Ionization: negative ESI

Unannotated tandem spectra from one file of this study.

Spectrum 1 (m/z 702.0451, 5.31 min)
59.014: 39%
110.914: 16%
116.973: 24%
121.030: 17%
141.017: 44%
176.988: 90%
190.225: 16%
217.002: 28%
258.991: 66%
272.024: 36%
314.012: 100%
340.993: 58%
354.028: 48%
396.015: 70%
436.031: 46%
456.038: 22%
478.018: 59%
538.039: 18%

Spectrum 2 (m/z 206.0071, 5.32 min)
61.988: 100%
121.030: 2%
206.006: 7%

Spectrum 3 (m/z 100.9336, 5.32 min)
57.035: 1%
59.014: 1%
73.030: 1%
100.934: 100%

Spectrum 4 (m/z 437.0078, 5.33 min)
59.014: 4%
121.030: 37%
152.996: 5%
174.992: 6%
176.989: 2%
187.007: 8%
217.003: 25%
237.008: 3%
272.921: 17%
279.019: 100%
307.675: 3%
344.207: 3%
347.187: 9%
354.869: 3%
354.925: 4%
418.961: 7%
437.008: 17%

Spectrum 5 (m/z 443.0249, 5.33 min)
59.014: 7%
113.025: 2%
121.030: 20%
174.993: 3%
187.007: 2%
202.987: 1%
214.248: 2%
217.003: 36%
237.008: 3%
262.709: 1%
279.019: 100%
285.066: 1%
344.355: 1%
361.023: 3%

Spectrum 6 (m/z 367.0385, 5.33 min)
59.014: 10%
63.942: 2%
65.047: 2%
87.009: 4%
113.025: 2%
113.878: 2%
121.030: 100%
141.017: 13%
203.033: 71%
217.003: 4%
279.742: 2%
285.067: 2%

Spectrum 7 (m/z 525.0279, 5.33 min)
55.988: 2%
59.014: 5%
92.929: 2%
107.054: 2%
113.024: 3%
121.030: 13%
171.091: 2%
193.036: 7%
217.003: 39%
279.019: 100%
299.006: 4%
361.022: 13%
374.911: 3%
432.427: 2%

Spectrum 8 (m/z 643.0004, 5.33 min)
55.909: 4%
59.014: 5%
94.997: 5%
121.030: 7%
148.153: 4%
176.988: 24%
187.007: 21%
217.003: 15%
239.004: 16%
260.265: 4%
301.004: 4%
334.977: 55%
377.278: 4%
396.993: 100%
416.980: 5%
478.907: 4%
478.995: 15%
545.055: 6%

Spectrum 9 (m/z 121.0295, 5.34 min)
121.030: 100%

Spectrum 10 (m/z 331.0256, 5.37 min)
79.957: 2%
107.050: 6%
187.007: 100%
231.114: 1%
269.129: 1%

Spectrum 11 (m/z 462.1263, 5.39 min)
79.957: 2%
107.050: 7%
187.007: 100%
217.003: 6%

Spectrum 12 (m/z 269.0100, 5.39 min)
79.957: 3%
107.050: 7%
187.007: 100%

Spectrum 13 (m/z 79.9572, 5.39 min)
79.957: 100%

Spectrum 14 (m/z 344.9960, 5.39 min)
79.957: 2%
80.965: 1%
107.050: 6%
187.007: 100%
265.040: 2%
344.996: 2%

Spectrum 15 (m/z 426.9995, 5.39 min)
79.957: 2%
107.050: 4%
187.007: 100%
217.003: 3%
265.040: 1%
344.996: 12%

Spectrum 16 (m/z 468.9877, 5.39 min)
59.014: 7%
79.958: 1%
107.050: 3%
141.017: 35%
176.988: 1%
187.007: 100%
223.020: 4%
304.982: 7%
305.023: 3%
386.985: 6%

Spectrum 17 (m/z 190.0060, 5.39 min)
59.014: 1%
79.957: 1%
81.953: 13%
82.961: 4%
107.050: 1%
108.054: 46%
110.058: 2%
118.030: 1%
147.969: 1%
190.006: 100%

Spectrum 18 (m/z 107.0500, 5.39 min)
106.042: 1%
107.050: 100%

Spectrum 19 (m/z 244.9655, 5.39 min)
79.957: 3%
80.965: 1%
107.050: 5%
165.055: 2%
165.092: 3%
187.007: 100%
244.966: 2%

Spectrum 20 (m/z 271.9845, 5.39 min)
79.957: 2%
107.050: 5%
187.007: 100%
271.985: 3%

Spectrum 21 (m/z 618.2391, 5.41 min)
59.014: 49%
98.964: 19%
116.973: 40%
141.017: 69%
164.072: 25%
168.196: 20%
176.988: 26%
265.131: 31%
283.141: 53%
294.963: 49%
295.966: 25%
453.954: 58%
461.963: 24%
492.355: 22%
512.853: 21%
535.962: 27%
609.230: 47%
618.235: 100%

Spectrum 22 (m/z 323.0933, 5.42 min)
59.014: 3%
76.958: 4%
78.959: 2%
79.958: 2%
96.970: 2%
107.051: 3%
116.973: 19%
158.961: 3%
173.133: 1%
187.007: 100%
199.908: 2%
223.029: 3%
240.965: 1%
241.107: 2%
242.992: 7%
243.067: 2%
262.928: 2%
323.093: 4%

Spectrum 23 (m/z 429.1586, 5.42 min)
96.960: 100%
113.097: 1%
141.017: 4%
183.005: 2%
187.007: 4%
189.003: 3%
265.008: 1%
271.086: 6%
349.202: 3%
429.159: 68%

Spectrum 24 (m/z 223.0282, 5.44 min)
59.014: 8%
74.991: 1%
141.017: 7%
149.009: 1%
179.072: 2%
223.028: 100%

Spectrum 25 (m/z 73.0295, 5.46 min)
73.030: 100%

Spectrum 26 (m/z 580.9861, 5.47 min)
59.014: 1%
141.017: 1%
176.988: 23%
217.003: 4%
252.969: 2%
292.967: 2%
334.977: 100%
416.981: 16%
498.983: 2%

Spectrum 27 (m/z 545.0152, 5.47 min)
59.014: 4%
85.030: 2%
95.014: 1%
99.009: 2%
113.025: 7%
114.028: 1%
141.017: 1%
174.992: 2%
175.025: 2%
217.003: 100%
272.125: 1%
286.145: 1%
287.148: 3%
299.006: 26%
316.934: 1%
380.927: 3%
381.010: 4%
463.180: 15%

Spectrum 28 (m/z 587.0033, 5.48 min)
59.014: 2%
116.972: 1%
141.017: 4%
176.988: 100%
207.012: 1%
217.003: 14%
258.991: 79%
260.173: 1%
299.006: 2%
340.995: 79%
374.260: 1%
422.998: 18%

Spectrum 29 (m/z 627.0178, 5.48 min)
59.014: 4%
92.928: 2%
116.972: 3%
117.042: 1%
125.097: 20%
141.017: 4%
187.007: 2%
217.003: 100%
299.006: 37%
381.009: 12%
462.931: 2%
489.555: 1%
542.269: 3%
543.546: 1%
617.242: 1%

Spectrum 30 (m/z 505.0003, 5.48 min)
59.014: 1%
141.017: 1%
176.988: 100%
217.003: 11%
258.991: 59%
340.995: 45%
422.997: 3%
